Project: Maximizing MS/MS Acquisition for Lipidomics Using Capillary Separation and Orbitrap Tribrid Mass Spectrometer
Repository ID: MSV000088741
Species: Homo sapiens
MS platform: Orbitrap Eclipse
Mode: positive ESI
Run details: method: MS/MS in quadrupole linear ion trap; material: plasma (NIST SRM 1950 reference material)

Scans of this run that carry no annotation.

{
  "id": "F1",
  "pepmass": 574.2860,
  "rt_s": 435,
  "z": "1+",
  "peak_mz": [80.962, 84.065, 91.010, 99.040, 102.004, 123.026, 159.013, 175.953, 202.087, 215.771, 216.126, 242.159, 254.999, 298.262, 301.206, 312.080, 320.011, 320.956, 322.247, 351.231, 360.159, 370.068, 386.153, 442.241, 506.042, 516.095, 524.038, 534.409],
  "relInt": [9, 3, 5, 4, 8, 27, 25, 11, 4, 4, 97, 8, 3, 5, 3, 7, 6, 3, 3, 4, 100, 3, 6, 4, 3, 5, 4, 4]
}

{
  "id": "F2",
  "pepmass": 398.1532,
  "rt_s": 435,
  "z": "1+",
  "peak_mz": [58.931, 80.989, 82.921, 133.949, 134.879, 135.990, 140.031, 158.937, 162.070, 163.994, 171.977, 193.978, 202.088, 204.192, 210.012, 216.137, 217.995, 224.043, 253.147, 257.088, 261.976, 279.134, 309.184, 330.014, 339.882, 348.168, 361.895, 380.114],
  "relInt": [3, 8, 4, 8, 9, 5, 3, 3, 3, 4, 11, 6, 3, 6, 6, 3, 4, 3, 100, 3, 7, 19, 3, 7, 4, 3, 3, 4]
}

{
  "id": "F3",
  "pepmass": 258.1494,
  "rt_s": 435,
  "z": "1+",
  "peak_mz": [54.950, 57.004, 57.968, 81.027, 83.109, 84.098, 85.052, 86.016, 96.986, 99.067, 101.059, 102.088, 113.148, 118.090, 123.073, 126.090, 141.118, 144.934, 158.054, 200.069, 201.183, 202.062, 212.009, 213.994, 215.971, 223.050, 229.741, 240.079],
  "relInt": [6, 15, 98, 19, 11, 18, 9, 7, 6, 7, 60, 31, 5, 34, 56, 6, 7, 14, 100, 14, 7, 8, 6, 8, 6, 5, 8, 31]
}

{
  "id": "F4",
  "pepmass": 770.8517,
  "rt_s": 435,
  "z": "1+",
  "peak_mz": [80.951, 90.980, 134.969, 158.947, 216.993, 226.937, 264.872, 288.983, 294.999, 304.743, 312.844, 314.944, 323.119, 362.911, 372.915, 380.789, 382.665, 400.977, 430.991, 432.784, 438.951, 448.892, 450.996, 464.907, 500.779, 520.969, 530.992, 576.993],
  "relInt": [6, 6, 6, 13, 14, 100, 7, 6, 7, 14, 9, 8, 7, 31, 8, 8, 8, 9, 10, 5, 7, 14, 6, 7, 6, 7, 5, 6]
}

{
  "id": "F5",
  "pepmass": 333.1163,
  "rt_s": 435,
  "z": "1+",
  "peak_mz": [80.985, 82.979, 90.912, 109.037, 123.119, 128.972, 135.051, 143.090, 145.035, 148.982, 158.971, 162.924, 167.036, 189.023, 197.027, 202.110, 203.048, 206.893, 208.866, 216.167, 217.076, 237.023, 264.806, 265.173, 272.912, 274.940, 286.897, 315.075],
  "relInt": [100, 7, 16, 5, 8, 14, 31, 6, 4, 9, 6, 4, 10, 6, 16, 9, 4, 7, 5, 9, 9, 6, 7, 5, 10, 7, 4, 6]
}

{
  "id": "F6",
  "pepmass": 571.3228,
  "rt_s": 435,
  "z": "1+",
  "peak_mz": [90.976, 100.975, 115.039, 123.131, 159.000, 176.150, 184.027, 202.120, 203.084, 216.210, 217.075, 228.043, 283.959, 284.748, 289.107, 292.312, 310.143, 357.190, 370.908, 371.256, 372.323, 398.206, 436.150, 490.088, 490.431, 509.414, 525.463, 554.130],
  "relInt": [10, 10, 11, 36, 10, 10, 13, 100, 33, 10, 13, 12, 16, 13, 16, 11, 9, 9, 11, 36, 74, 10, 10, 18, 13, 11, 9, 11]
}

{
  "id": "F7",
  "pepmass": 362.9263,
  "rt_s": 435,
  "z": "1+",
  "peak_mz": [80.920, 91.002, 149.014, 158.899, 226.924, 244.814],
  "relInt": [2, 100, 4, 64, 11, 2]
}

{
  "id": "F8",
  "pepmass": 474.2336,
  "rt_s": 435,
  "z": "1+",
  "peak_mz": [81.007, 91.115, 101.994, 115.036, 123.121, 133.901, 158.941, 161.927, 176.058, 202.085, 203.015, 209.975, 216.109, 216.810, 219.889, 226.971, 242.101, 258.064, 260.140, 269.835, 286.026, 298.367, 342.198, 374.089, 406.008, 414.137, 456.116],
  "relInt": [4, 2, 3, 2, 24, 4, 9, 2, 8, 3, 3, 4, 100, 3, 2, 2, 2, 3, 56, 4, 2, 2, 5, 2, 3, 3, 3]
}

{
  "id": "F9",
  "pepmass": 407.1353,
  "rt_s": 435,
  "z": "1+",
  "peak_mz": [80.979, 82.954, 90.943, 105.009, 134.972, 142.937, 144.954, 158.945, 203.018, 211.024, 218.980, 220.797, 230.946, 232.996, 240.999, 242.970, 270.799, 271.173, 278.968, 281.073, 286.993, 288.958, 291.002, 292.947, 310.988, 338.753, 339.176, 389.168],
  "relInt": [15, 12, 15, 9, 100, 6, 7, 10, 39, 6, 6, 7, 6, 5, 5, 5, 17, 12, 6, 6, 6, 15, 5, 16, 5, 5, 11, 5]
}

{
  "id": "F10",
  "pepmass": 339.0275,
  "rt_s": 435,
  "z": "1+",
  "peak_mz": [64.907, 80.937, 82.939, 90.991, 105.005, 123.070, 134.995, 140.898, 142.954, 144.998, 158.931, 172.907, 184.151, 185.240, 203.078, 213.050, 221.053, 222.928, 224.825, 242.884, 250.956, 253.043, 270.873, 278.868, 281.125, 292.860, 310.864, 321.079],
  "relInt": [5, 20, 17, 43, 28, 5, 100, 3, 4, 10, 15, 26, 4, 4, 91, 5, 11, 5, 6, 21, 3, 5, 26, 4, 5, 8, 5, 5]
}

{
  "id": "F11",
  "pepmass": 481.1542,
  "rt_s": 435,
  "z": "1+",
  "peak_mz": [80.937, 82.916, 90.957, 135.047, 140.935, 148.867, 158.871, 160.936, 190.965, 209.008, 216.874, 218.841, 226.949, 231.016, 248.962, 276.974, 284.899, 286.898, 298.911, 300.853, 314.829, 344.690, 345.078, 362.781, 365.010, 366.911, 412.976, 423.244],
  "relInt": [60, 55, 66, 14, 14, 14, 53, 17, 11, 40, 88, 100, 66, 33, 14, 42, 14, 20, 24, 17, 15, 9, 30, 10, 12, 15, 11, 12]
}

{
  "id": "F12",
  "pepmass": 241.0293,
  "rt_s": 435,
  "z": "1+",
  "peak_mz": [55.042, 57.025, 57.934, 81.040, 83.057, 87.993, 99.099, 101.014, 104.928, 105.969, 110.086, 114.075, 123.139, 126.056, 128.027, 130.035, 142.076, 157.977, 158.924, 159.962, 163.984, 168.000, 175.926, 185.869, 200.119, 214.037, 216.092, 233.962],
  "relInt": [5, 12, 7, 11, 6, 6, 12, 34, 9, 5, 5, 22, 13, 50, 7, 6, 4, 100, 7, 44, 10, 42, 34, 4, 6, 23, 94, 9]
}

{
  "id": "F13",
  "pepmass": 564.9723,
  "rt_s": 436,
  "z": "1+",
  "peak_mz": [80.916, 90.991, 104.989, 135.021, 190.955, 217.027, 226.941, 232.944, 234.913, 241.030, 248.999, 255.006, 292.945, 303.045, 308.945, 312.971, 330.934, 360.906, 361.221, 370.978, 377.026, 378.942, 389.190, 398.973, 428.822, 438.949, 446.938, 485.346],
  "relInt": [11, 15, 18, 12, 9, 16, 62, 17, 15, 100, 10, 10, 33, 27, 14, 21, 9, 20, 11, 25, 15, 17, 10, 9, 11, 10, 12, 20]
}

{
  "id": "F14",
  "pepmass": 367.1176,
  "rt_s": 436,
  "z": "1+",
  "peak_mz": [80.930, 83.008, 84.938, 90.918, 104.993, 134.923, 159.002, 162.940, 172.913, 186.938, 191.000, 203.006, 222.959, 226.037, 230.971, 240.779, 241.173, 243.242, 244.032, 248.990, 261.986, 270.948, 289.088, 298.875, 302.732, 307.176, 309.105, 349.121],
  "relInt": [22, 4, 15, 12, 41, 12, 4, 14, 7, 4, 13, 8, 5, 52, 14, 12, 5, 4, 100, 16, 5, 8, 4, 10, 4, 4, 6, 5]
}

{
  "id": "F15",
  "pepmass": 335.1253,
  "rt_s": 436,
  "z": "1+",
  "peak_mz": [64.912, 80.968, 82.959, 86.953, 90.957, 102.035, 105.002, 123.054, 132.976, 135.020, 140.940, 142.942, 189.026, 200.933, 202.118, 203.005, 208.939, 210.815, 217.146, 219.091, 220.897, 230.936, 248.864, 269.028, 277.256, 278.898, 279.328, 319.011],
  "relInt": [42, 100, 45, 8, 27, 11, 6, 16, 12, 7, 15, 24, 8, 26, 7, 7, 7, 7, 7, 11, 11, 22, 7, 24, 9, 26, 6, 9]
}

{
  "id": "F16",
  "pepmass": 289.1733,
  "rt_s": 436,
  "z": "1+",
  "peak_mz": [65.026, 80.963, 83.078, 87.985, 90.979, 99.023, 104.974, 148.123, 160.963, 162.933, 166.028, 168.984, 186.985, 188.981, 220.915, 228.975, 231.041, 271.107],
  "relInt": [3, 8, 3, 7, 100, 4, 10, 82, 3, 3, 51, 6, 3, 3, 15, 4, 4, 4]
}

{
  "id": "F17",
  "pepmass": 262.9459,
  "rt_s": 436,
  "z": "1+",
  "peak_mz": [64.953, 80.958, 82.901, 90.942, 95.071, 99.098, 105.014, 107.112, 109.035, 122.007, 123.070, 135.004, 136.992, 143.071, 144.954, 146.978, 149.021, 163.082, 175.048, 185.006, 188.998, 203.015, 204.835, 207.186, 217.093, 219.880, 221.007, 245.054],
  "relInt": [20, 41, 89, 8, 13, 7, 8, 6, 6, 16, 16, 100, 7, 5, 16, 9, 9, 8, 5, 6, 6, 76, 14, 7, 6, 6, 7, 13]
}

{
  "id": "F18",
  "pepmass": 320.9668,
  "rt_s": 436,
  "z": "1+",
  "peak_mz": [65.006, 80.900, 82.893, 89.017, 90.959, 99.015, 102.060, 116.942, 121.003, 135.008, 140.840, 143.095, 144.942, 158.984, 184.870, 187.160, 191.226, 192.933, 194.904, 202.035, 202.972, 224.921, 253.000, 261.033, 262.889, 292.959, 302.932, 303.255],
  "relInt": [9, 84, 39, 6, 14, 51, 9, 8, 17, 100, 20, 15, 11, 12, 33, 10, 8, 14, 10, 13, 86, 6, 22, 7, 17, 8, 6, 8]
}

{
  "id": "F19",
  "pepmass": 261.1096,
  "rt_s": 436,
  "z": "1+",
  "peak_mz": [65.019, 80.945, 82.968, 90.969, 97.067, 105.058, 109.130, 116.980, 121.052, 123.136, 134.999, 141.073, 144.978, 148.811, 155.065, 159.081, 160.027, 161.185, 163.139, 176.825, 187.062, 201.037, 203.062, 215.103, 217.201, 220.783, 242.871, 243.193],
  "relInt": [3, 100, 10, 3, 3, 5, 2, 3, 3, 4, 97, 3, 4, 5, 3, 2, 3, 3, 3, 4, 3, 5, 10, 4, 3, 3, 3, 3]
}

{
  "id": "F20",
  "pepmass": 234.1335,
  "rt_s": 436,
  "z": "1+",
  "peak_mz": [44.907, 55.007, 57.024, 70.968, 80.949, 83.081, 84.107, 84.947, 89.070, 90.933, 99.076, 100.947, 107.996, 111.035, 129.029, 132.063, 137.076, 145.994, 146.918, 155.089, 173.079, 176.016, 186.103, 195.813, 197.919, 198.889, 216.069, 217.176],
  "relInt": [22, 18, 22, 9, 22, 18, 20, 7, 8, 13, 13, 10, 12, 58, 14, 10, 11, 7, 12, 60, 95, 25, 13, 8, 7, 10, 11, 100]
}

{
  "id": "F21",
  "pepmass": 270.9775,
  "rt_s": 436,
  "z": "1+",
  "peak_mz": [57.029, 58.005, 80.920, 82.954, 88.039, 90.951, 99.091, 102.087, 104.957, 117.015, 123.020, 134.966, 142.020, 142.949, 144.908, 164.993, 171.106, 189.023, 197.080, 202.076, 203.021, 212.973, 221.106, 224.983, 243.039],
  "relInt": [4, 3, 11, 7, 3, 6, 2, 3, 41, 8, 6, 100, 4, 2, 5, 3, 3, 3, 4, 4, 9, 2, 2, 3, 4]
}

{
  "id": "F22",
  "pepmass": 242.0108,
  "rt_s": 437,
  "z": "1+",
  "peak_mz": [57.003, 58.034, 83.047, 86.003, 87.966, 99.130, 101.002, 102.056, 104.868, 114.116, 123.059, 126.108, 128.040, 129.887, 142.997, 157.917, 159.016, 159.947, 164.011, 167.985, 176.003, 186.069, 199.946, 201.918, 214.029, 215.988, 224.245, 234.088],
  "relInt": [10, 4, 5, 63, 4, 8, 23, 5, 9, 16, 9, 45, 6, 6, 5, 100, 10, 34, 15, 42, 39, 5, 6, 5, 22, 73, 8, 9]
}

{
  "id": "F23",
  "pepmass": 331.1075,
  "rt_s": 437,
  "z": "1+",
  "peak_mz": [64.916, 80.868, 82.906, 90.934, 99.034, 105.047, 108.056, 134.962, 144.979, 164.797, 194.915, 203.022, 205.032, 214.995, 229.051, 238.114, 242.924, 244.885, 262.972, 270.880, 272.920, 302.957, 313.172, 331.104],
  "relInt": [3, 10, 8, 5, 18, 3, 100, 15, 2, 3, 3, 13, 2, 3, 3, 10, 3, 3, 6, 11, 6, 3, 4, 94]
}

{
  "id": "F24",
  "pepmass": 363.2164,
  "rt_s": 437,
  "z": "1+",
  "peak_mz": [90.907, 98.980, 121.051, 134.964, 148.941, 158.968, 227.024, 267.197, 269.175, 309.209, 327.216],
  "relInt": [100, 3, 5, 2, 5, 60, 11, 2, 4, 3, 4]
}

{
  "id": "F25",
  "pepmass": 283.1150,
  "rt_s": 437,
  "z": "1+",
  "peak_mz": [54.941, 88.049, 142.088],
  "relInt": [10, 40, 100]
}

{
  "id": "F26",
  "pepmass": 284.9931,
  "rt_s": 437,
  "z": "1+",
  "peak_mz": [57.023, 62.939, 81.026, 88.099, 90.979, 99.037, 123.077, 135.024, 142.053, 142.971, 144.103, 145.060, 148.924, 158.941, 159.918, 217.026, 224.985, 242.960, 266.983],
  "relInt": [2, 3, 100, 5, 35, 5, 4, 2, 5, 3, 6, 2, 16, 4, 3, 5, 2, 3, 2]
}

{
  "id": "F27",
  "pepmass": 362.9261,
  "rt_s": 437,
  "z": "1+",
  "peak_mz": [81.002, 82.965, 90.929, 92.012, 99.058, 102.136, 120.066, 121.053, 123.034, 143.023, 149.040, 158.956, 159.973, 169.991, 174.171, 176.037, 184.175, 201.986, 223.044, 228.024, 250.133, 295.884, 305.833, 306.254, 310.371, 328.156, 346.115, 346.415],
  "relInt": [17, 7, 100, 26, 5, 4, 9, 5, 10, 9, 5, 42, 44, 6, 7, 16, 9, 11, 10, 10, 4, 6, 5, 6, 5, 7, 5, 4]
}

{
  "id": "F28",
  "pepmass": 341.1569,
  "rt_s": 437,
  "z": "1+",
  "peak_mz": [54.932, 58.008, 73.018, 80.961, 82.957, 91.001, 98.992, 105.040, 123.087, 135.072, 140.118, 144.972, 147.026, 160.966, 164.880, 183.057, 193.104, 197.117, 204.976, 209.101, 221.050, 222.922, 224.993, 244.934, 272.863, 283.001, 323.008, 324.855],
  "relInt": [14, 8, 62, 30, 8, 84, 100, 18, 16, 7, 9, 10, 11, 15, 9, 15, 12, 9, 30, 34, 9, 10, 8, 16, 36, 13, 7, 18]
}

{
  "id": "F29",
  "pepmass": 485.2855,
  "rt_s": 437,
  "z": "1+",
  "peak_mz": [57.991, 80.947, 84.108, 102.089, 123.108, 128.136, 184.118, 202.128, 285.023, 302.185, 345.293, 348.988, 359.236, 385.265, 467.191],
  "relInt": [2, 2, 4, 71, 7, 4, 100, 8, 3, 24, 5, 3, 2, 29, 2]
}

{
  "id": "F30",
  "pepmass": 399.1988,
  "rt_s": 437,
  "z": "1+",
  "peak_mz": [54.928, 56.968, 71.009, 80.889, 82.969, 101.111, 111.016, 123.052, 129.010, 135.023, 142.968, 193.161, 199.002, 202.084, 203.140, 206.969, 213.054, 219.050, 220.996, 245.072, 255.007, 262.871, 270.889, 272.896, 299.165, 331.040, 339.168, 341.071],
  "relInt": [26, 47, 33, 35, 39, 37, 26, 24, 27, 100, 30, 23, 83, 24, 36, 18, 37, 20, 20, 16, 28, 35, 21, 37, 38, 17, 19, 25]
}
